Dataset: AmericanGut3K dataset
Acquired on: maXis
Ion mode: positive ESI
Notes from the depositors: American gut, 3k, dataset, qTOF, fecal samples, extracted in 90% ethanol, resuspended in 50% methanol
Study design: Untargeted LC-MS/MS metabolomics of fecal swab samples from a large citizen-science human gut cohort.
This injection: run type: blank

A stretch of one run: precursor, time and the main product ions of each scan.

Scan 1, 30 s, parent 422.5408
403.861 140,
397.032 154,
393.978 346,
386.020 323,
385.474 221,
379.987 228,
378.918 169,
377.019 1000,
376.759 221,
373.963 390,
362.935 257,
353.972 206,
352.947 184,
350.260 213,
349.113 140,
328.949 147,
318.914 125,
315.914 213,
291.933 213,
291.916 132,
276.964 184,
271.116 125,
248.918 235,
246.924 184,
243.941 177,
223.016 125,
212.845 213,
167.025 323,
149.012 448,
131.003 412,
116.987 265

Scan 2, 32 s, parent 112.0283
112.028 693,
106.026 54,
103.025 68,
102.026 66,
99.021 506,
95.015 50,
93.022 1000,
90.016 156,
84.016 170

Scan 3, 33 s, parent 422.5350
415.966 192,
413.903 260,
392.271 202,
377.018 1000,
376.763 289,
376.677 289,
376.465 327,
369.875 317,
352.940 289,
351.966 231,
344.995 250,
333.945 221,
329.955 260,
313.953 279,
308.721 298,
290.895 336,
285.952 183,
267.942 202,
263.161 279,
258.876 308,
247.918 183,
246.003 375,
243.947 221,
228.911 375,
222.812 471,
220.979 192,
203.926 240,
194.926 192,
190.932 192,
187.003 250,
168.029 202,
149.013 789,
131.003 423,
119.000 260,
112.992 231,
98.975 279

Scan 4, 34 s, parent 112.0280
112.028 844,
109.017 68,
103.930 36,
99.021 328,
97.030 52,
97.010 104,
93.021 1000,
90.016 168,
88.955 38,
84.012 142,
75.043 61,
75.011 61

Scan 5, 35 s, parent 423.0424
419.057 177,
414.976 143,
396.975 244,
393.954 143,
377.757 143,
377.012 513,
376.905 219,
351.961 277,
335.934 134,
333.946 177,
331.953 294,
329.018 244,
328.291 151,
311.956 168,
289.950 202,
285.951 244,
279.931 219,
274.927 151,
270.973 294,
264.888 193,
262.831 269,
254.924 227,
250.134 286,
249.928 177,
247.932 403,
245.941 336,
243.942 160,
242.928 202,
229.916 202,
167.022 555,
149.012 428,
131.000 1000,
95.970 244

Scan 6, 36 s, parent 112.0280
112.030 1000,
106.023 84,
102.025 140,
99.020 338,
93.022 681,
84.017 259,
75.043 153,
75.009 164

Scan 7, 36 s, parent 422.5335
419.284 126,
417.965 164,
414.833 195,
413.805 189,
392.041 157,
388.020 201,
386.022 308,
377.107 120,
377.013 761,
374.169 113,
373.966 145,
372.951 120,
349.941 170,
337.862 201,
333.287 138,
331.215 170,
330.832 126,
330.096 145,
329.954 201,
317.933 233,
312.942 120,
290.917 132,
285.957 132,
250.055 182,
227.041 120,
221.935 126,
214.935 170,
212.916 151,
195.909 182,
187.947 113,
185.037 157,
167.020 271,
151.018 138,
149.010 1000,
131.004 667,
112.991 170

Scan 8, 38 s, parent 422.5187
419.973 132,
411.984 90,
394.967 99,
393.967 94,
386.023 330,
385.474 113,
377.019 1000,
376.923 109,
375.018 90,
372.951 99,
362.282 94,
357.729 146,
353.959 127,
339.181 132,
331.953 104,
329.023 137,
328.000 127,
322.846 123,
320.300 165,
299.973 118,
276.107 127,
248.920 165,
247.935 94,
243.942 104,
236.993 236,
229.013 94,
206.999 127,
185.034 104,
167.023 434,
165.023 123,
155.841 165,
149.012 250,
134.994 123,
130.993 99,
119.003 132,
112.990 137

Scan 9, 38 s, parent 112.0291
112.030 691,
106.016 53,
99.021 326,
97.023 55,
97.011 46,
93.021 1000,
90.950 55,
90.016 139,
88.949 36,
88.003 45,
84.015 241,
82.982 78

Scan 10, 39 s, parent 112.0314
112.029 1000,
108.028 62,
103.957 51,
103.024 62,
102.028 177,
99.021 584,
97.997 108,
97.024 46,
97.007 35,
93.021 484,
90.018 106,
89.865 57,
88.950 44,
84.016 323,
82.982 68,
75.045 97

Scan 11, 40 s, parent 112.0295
112.029 1000,
102.026 56,
100.931 54,
99.019 324,
93.022 930,
90.014 99,
82.975 54

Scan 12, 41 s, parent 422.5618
413.966 341,
395.864 167,
394.220 175,
386.022 325,
379.001 190,
377.020 1000,
376.783 230,
375.701 182,
375.315 182,
374.028 198,
355.952 190,
352.935 198,
349.949 190,
330.911 159,
330.879 175,
329.078 159,
328.010 182,
319.207 278,
313.943 214,
296.940 238,
290.930 198,
257.245 167,
251.923 214,
248.909 262,
245.941 143,
239.980 214,
235.968 238,
227.924 206,
224.054 190,
223.044 349,
167.022 175,
149.006 246,
131.001 786,
117.090 182,
102.969 143,
80.949 190

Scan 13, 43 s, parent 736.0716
699.020 110,
662.057 170,
646.021 87,
645.030 142,
644.013 1000,
643.834 101,
622.024 945,
621.894 101,
599.485 124,
582.040 96,
575.902 106,
569.932 73,
540.004 73,
531.452 147,
472.795 96,
464.982 101,
462.442 115,
423.044 151,
386.005 234,
385.476 183,
383.891 92,
377.019 578,
376.720 142,
352.946 87,
313.841 128,
274.928 83,
265.947 78,
254.922 284,
149.013 188,
131.003 326,
115.021 142,
112.037 92

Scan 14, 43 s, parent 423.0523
413.982 131,
397.027 196,
386.018 268,
379.805 281,
377.019 673,
373.972 150,
345.257 118,
341.207 150,
336.941 157,
331.960 137,
318.918 157,
309.954 137,
309.924 209,
295.914 190,
291.989 131,
290.952 248,
287.947 183,
285.943 190,
285.174 131,
273.092 118,
271.942 157,
247.927 111,
245.964 111,
227.197 170,
223.051 177,
212.920 177,
208.879 150,
167.024 177,
149.014 1000,
147.041 157,
146.952 111,
131.004 569,
112.988 124,
98.973 137

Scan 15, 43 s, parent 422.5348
397.026 101,
396.926 106,
380.874 88,
377.941 106,
377.261 137,
377.017 1000,
376.888 137,
376.729 110,
376.392 137,
375.214 88,
367.931 106,
366.936 106,
347.096 97,
332.106 106,
331.221 154,
331.157 106,
320.912 84,
318.909 97,
317.995 101,
314.844 123,
311.948 132,
292.902 106,
290.989 145,
286.941 93,
277.180 84,
270.925 93,
269.077 132,
236.908 132,
228.905 154,
188.960 128,
185.950 123,
185.038 132,
167.021 348,
149.012 595,
144.003 84,
131.002 119

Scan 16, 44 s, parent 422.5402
413.984 138,
398.966 177,
393.961 200,
386.033 231,
385.457 208,
377.023 354,
376.986 285,
376.761 231,
374.965 138,
351.080 154,
344.833 254,
331.956 238,
321.973 169,
321.147 161,
318.000 192,
313.957 154,
312.945 277,
311.941 192,
295.910 238,
291.944 146,
285.695 154,
267.916 177,
248.977 215,
248.916 154,
247.930 208,
245.944 192,
244.946 177,
229.916 185,
223.041 146,
218.893 215,
212.911 169,
167.023 769,
149.014 1000,
131.000 516,
118.999 192,
99.976 146

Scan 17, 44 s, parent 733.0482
679.979 53,
661.842 60,
657.914 93,
645.009 99,
644.011 1000,
640.688 79,
623.057 132,
622.019 271,
621.929 89,
597.962 56,
576.364 83,
546.765 83,
539.818 66,
501.376 96,
494.853 63,
476.981 56,
457.970 66,
455.984 79,
446.762 83,
386.033 179,
382.958 70,
377.008 103,
376.743 70,
376.453 76,
351.957 76,
292.923 93,
282.993 189,
149.013 209,
115.036 106

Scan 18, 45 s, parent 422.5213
419.288 146,
415.971 172,
393.957 146,
386.018 178,
377.013 344,
357.902 153,
351.964 140,
349.958 153,
347.960 127,
331.214 140,
325.834 121,
318.992 204,
296.836 108,
290.010 159,
274.931 185,
245.935 210,
243.942 217,
243.024 166,
234.932 166,
200.985 166,
192.911 153,
167.024 427,
149.012 1000,
143.005 134,
141.880 166,
133.000 115,
131.000 675

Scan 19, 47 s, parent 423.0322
406.921 242,
393.963 220,
386.025 265,
385.069 182,
377.015 1000,
376.963 136,
376.464 227,
374.997 151,
373.970 174,
363.202 189,
348.763 167,
347.992 258,
347.011 136,
330.107 227,
318.915 136,
309.950 174,
296.896 144,
271.927 189,
266.866 136,
264.921 189,
258.893 159,
248.999 205,
247.937 159,
246.919 182,
242.936 182,
236.927 182,
232.914 258,
224.987 182,
197.959 159,
185.952 144,
169.955 189,
167.018 364,
150.016 174,
149.013 780,
131.005 235,
100.989 167

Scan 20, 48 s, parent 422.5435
401.189 264,
386.025 517,
385.967 218,
382.154 276,
377.018 494,
375.213 241,
361.958 299,
355.935 264,
348.928 299,
347.700 460,
345.886 218,
333.954 241,
328.942 264,
328.005 345,
327.982 460,
306.903 425,
291.937 828,
288.990 253,
285.945 218,
270.946 299,
269.930 368,
267.940 345,
267.917 437,
265.944 402,
247.940 345,
246.915 218,
245.942 253,
241.944 230,
209.949 345,
203.992 287,
192.877 299,
167.023 1000,
151.007 264,
149.012 701,
131.007 368,
127.998 264

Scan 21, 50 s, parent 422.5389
412.957 155,
400.804 135,
397.037 216,
397.005 209,
393.967 142,
386.019 777,
377.733 331,
377.018 1000,
376.758 182,
373.041 135,
367.880 243,
353.953 169,
353.377 176,
351.956 176,
348.946 196,
345.904 149,
336.724 162,
330.392 128,
328.970 263,
326.939 196,
318.918 196,
313.039 149,
312.972 135,
287.947 135,
245.933 149,
231.068 176,
230.922 162,
227.924 155,
222.985 209,
172.968 176,
167.023 344,
162.973 189,
149.128 162,
149.015 453,
130.999 243,
112.989 209

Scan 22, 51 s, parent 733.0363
698.007 78,
645.039 153,
644.017 1000,
640.994 87,
623.047 99,
622.029 124,
618.769 87,
617.409 112,
616.609 99,
570.182 87,
543.607 87,
540.009 87,
521.987 116,
517.604 87,
514.243 99,
457.985 70,
454.919 116,
438.405 66,
420.712 83,
402.951 141,
398.045 157,
397.027 141,
308.919 103,
270.975 116,
267.950 74,
215.918 103,
167.023 149,
161.026 66,
149.012 165,
130.999 107,
110.101 120

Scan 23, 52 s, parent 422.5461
414.976 168,
413.975 137,
392.858 161,
377.955 124,
377.781 124,
377.017 1000,
375.219 137,
373.952 211,
365.162 174,
347.116 130,
329.947 124,
327.997 199,
316.943 99,
305.899 168,
249.073 124,
248.894 161,
229.924 99,
212.914 99,
193.951 130,
190.913 261,
186.961 174,
169.020 112,
167.025 472,
151.941 155,
149.015 596,
131.004 621,
119.001 199,
117.075 236

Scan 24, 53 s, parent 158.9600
152.995 64,
135.945 80,
133.957 32,
130.998 41,
128.948 90,
125.963 56,
125.002 185,
121.031 122,
114.027 75,
113.032 108,
112.029 1000,
106.993 110,
103.027 43,
93.019 52

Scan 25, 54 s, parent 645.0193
645.021 1000,
637.098 187,
623.029 231,
615.442 264,
602.327 209,
564.447 308,
534.973 440,
530.753 231,
525.525 429,
505.488 330,
498.316 352,
432.905 319,
421.517 231,
412.811 341,
396.794 275,
329.747 176,
276.959 231,
228.981 187

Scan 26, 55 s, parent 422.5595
397.024 147,
394.948 133,
386.668 107,
386.027 427,
382.920 120,
377.013 567,
373.917 247,
364.790 140,
355.188 133,
349.961 147,
347.906 200,
339.944 207,
331.219 213,
314.882 200,
297.863 147,
289.945 173,
287.944 380,
275.916 147,
247.938 293,
245.941 147,
240.924 200,
228.932 180,
225.899 293,
185.032 167,
175.133 160,
167.022 433,
161.950 213,
151.010 247,
149.013 687,
131.003 1000,
118.999 180

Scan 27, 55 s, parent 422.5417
418.763 139,
395.975 194,
393.970 160,
386.023 521,
377.016 944,
375.217 229,
374.944 146,
371.972 125,
368.216 194,
367.920 188,
357.003 125,
351.960 222,
333.945 111,
331.952 153,
322.929 208,
315.889 236,
301.112 250,
294.977 167,
288.950 257,
288.861 188,
287.931 132,
286.950 139,
266.933 194,
265.946 160,
265.018 201,
248.981 125,
234.995 167,
225.932 188,
210.920 160,
171.945 146,
167.019 285,
165.040 167,
149.010 1000

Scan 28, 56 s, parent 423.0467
415.979 71,
411.989 92,
395.945 61,
386.212 71,
386.023 241,
378.012 85,
377.020 1000,
376.841 81,
357.210 81,
355.188 78,
351.964 227,
342.841 64,
339.219 71,
333.659 58,
331.951 129,
330.915 75,
291.947 58,
290.925 71,
271.928 75,
266.923 58,
254.928 85,
247.929 78,
246.920 78,
245.939 88,
243.947 85,
228.907 85,
210.946 88,
190.938 108,
185.950 98,
184.965 61,
168.029 108,
167.023 92,
149.011 369,
140.067 85,
131.001 393,
102.967 78

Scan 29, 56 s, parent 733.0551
666.801 186,
660.004 178,
645.024 169,
644.014 1000,
641.013 212,
639.977 195,
623.030 347,
622.022 839,
607.351 169,
603.002 220,
602.023 491,
601.985 195,
595.856 161,
592.800 178,
589.479 246,
583.643 347,
582.360 203,
543.062 169,
539.998 178,
522.685 153,
514.762 263,
503.554 220,
480.005 153,
478.004 169,
455.990 220,
397.035 229,
386.024 220,
377.671 254,
377.016 695,
376.722 229,
349.004 263,
335.195 178,
208.061 220,
131.001 161,
115.037 585,
113.108 178

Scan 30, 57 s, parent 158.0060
142.987 83,
140.106 63,
127.156 66,
125.002 192,
121.033 351,
120.940 63,
116.977 99,
114.971 56,
113.962 167,
113.027 81,
112.029 1000,
106.994 68,
99.024 93,
97.970 58,
93.020 73,
90.951 66,
84.016 73

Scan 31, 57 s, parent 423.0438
398.036 182,
397.958 143,
388.727 151,
386.026 325,
378.104 222,
377.020 667,
376.750 190,
355.912 246,
340.827 206,
339.226 198,
330.989 175,
322.876 254,
310.992 135,
280.072 143,
273.020 143,
269.936 182,
267.953 460,
254.954 270,
253.915 190,
252.930 262,
229.926 254,
227.958 214,
223.050 159,
194.970 222,
167.022 492,
151.019 214,
149.015 413,
131.002 1000

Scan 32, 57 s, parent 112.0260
112.029 1000,
103.023 67,
99.019 325,
98.010 114,
93.022 953,
90.017 84,
84.015 195,
82.980 158,
80.016 141,
79.001 114,
75.010 84

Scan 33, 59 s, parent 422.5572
403.956 520,
397.875 176,
397.037 296,
394.973 192,
386.029 192,
382.721 440,
380.217 200,
377.018 144,
376.341 328,
354.938 176,
349.962 176,
347.408 264,
339.004 248,
338.001 184,
331.104 144,
316.978 144,
309.953 128,
309.003 248,
290.930 128,
228.915 272,
221.136 152,
167.022 1000,
131.005 912,
112.990 176

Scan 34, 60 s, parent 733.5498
690.037 67,
667.699 64,
656.770 86,
645.032 76,
644.009 1000,
641.030 61,
638.025 64,
623.019 104,
622.025 339,
612.321 86,
587.002 64,
574.324 89,
561.973 76,
556.320 80,
550.327 165,
531.286 92,
530.851 76,
517.989 61,
505.881 89,
502.940 83,
460.860 61,
446.814 73,
423.043 150,
415.349 86,
385.994 107,
378.121 92,
377.245 107,
351.957 61,
336.758 98,
318.915 70,
289.957 86,
288.980 70,
246.923 70,
149.012 70,
115.036 128,
112.119 58

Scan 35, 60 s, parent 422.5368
391.662 111,
379.951 222,
377.025 625,
373.952 125,
353.155 146,
349.965 139,
347.860 132,
346.918 139,
332.219 139,
331.956 111,
331.067 146,
318.993 208,
316.946 167,
309.000 222,
256.234 278,
243.935 167,
236.934 181,
227.201 181,
227.019 181,
217.092 208,
167.027 333,
157.080 146,
149.010 590,
131.000 1000,
112.995 208,
85.103 264,
74.973 139

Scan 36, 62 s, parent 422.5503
415.972 174,
411.968 397,
397.017 397,
389.082 141,
385.750 256,
379.269 207,
377.251 141,
377.018 488,
376.970 281,
376.400 141,
331.972 248,
317.005 306,
311.816 240,
290.985 231,
289.994 240,
289.956 190,
265.954 289,
247.932 793,
238.848 190,
232.907 322,
227.927 264,
210.922 190,
190.878 182,
167.023 521,
149.018 595,
148.958 331,
131.001 1000,
98.977 182,
86.975 165,
75.043 132

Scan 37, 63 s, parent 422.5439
406.009 132,
400.350 181,
397.023 126,
393.940 143,
391.980 170,
386.252 214,
380.886 176,
377.016 1000,
362.943 93,
351.183 126,
347.030 137,
345.114 110,
341.919 115,
338.737 187,
336.941 99,
331.212 115,
316.943 154,
309.966 192,
304.833 93,
302.935 126,
301.895 132,
286.874 143,
274.935 115,
267.936 148,
263.042 121,
248.909 176,
228.914 93,
225.977 143,
185.030 132,
175.904 236,
167.020 352,
166.977 99,
164.917 154,
149.013 423,
131.003 121,
98.974 115

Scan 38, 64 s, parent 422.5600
414.001 229,
394.977 183,
393.960 214,
392.900 153,
386.015 511,
377.761 290,
377.262 198,
377.015 1000,
376.785 198,
375.951 221,
363.210 168,
355.013 191,
351.951 145,
338.383 252,
332.225 298,
331.950 473,
330.947 221,
327.952 137,
307.992 214,
296.985 206,
288.940 221,
267.949 214,
257.889 244,
246.918 160,
244.921 237,
240.895 176,
235.974 198,
207.954 145,
169.024 328,
167.022 412,
164.927 237,
149.013 748,
148.931 153,
131.002 702,
116.985 145,
112.989 229

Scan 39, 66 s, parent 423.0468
420.973 204,
394.953 184,
393.217 173,
384.786 204,
382.905 316,
378.109 245,
377.022 1000,
376.220 357,
376.045 163,
375.209 214,
369.870 184,
365.915 184,
353.186 235,
313.948 214,
312.800 214,
267.938 214,
266.912 214,
247.928 235,
245.929 214,
232.988 275,
210.919 286,
198.988 316,
189.965 173,
185.032 255,
168.980 347,
167.025 428,
149.011 428,
134.105 194,
131.002 326

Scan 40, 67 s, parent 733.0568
671.609 193,
666.226 211,
644.129 147,
644.006 945,
643.922 147,
643.607 220,
637.417 183,
625.130 156,
623.468 174,
623.034 330,
622.031 1000,
602.024 569,
558.870 312,
540.022 211,
519.850 330,
506.932 293,
495.756 293,
492.865 193,
457.147 211,
454.906 275,
413.980 183,
409.950 339,
381.813 293,
381.204 211,
377.008 284,
376.454 376,
339.006 257,
335.937 202,
329.002 358,
314.940 174,
313.940 211,
271.922 193,
267.944 248,
223.049 422,
169.019 202,
131.001 174
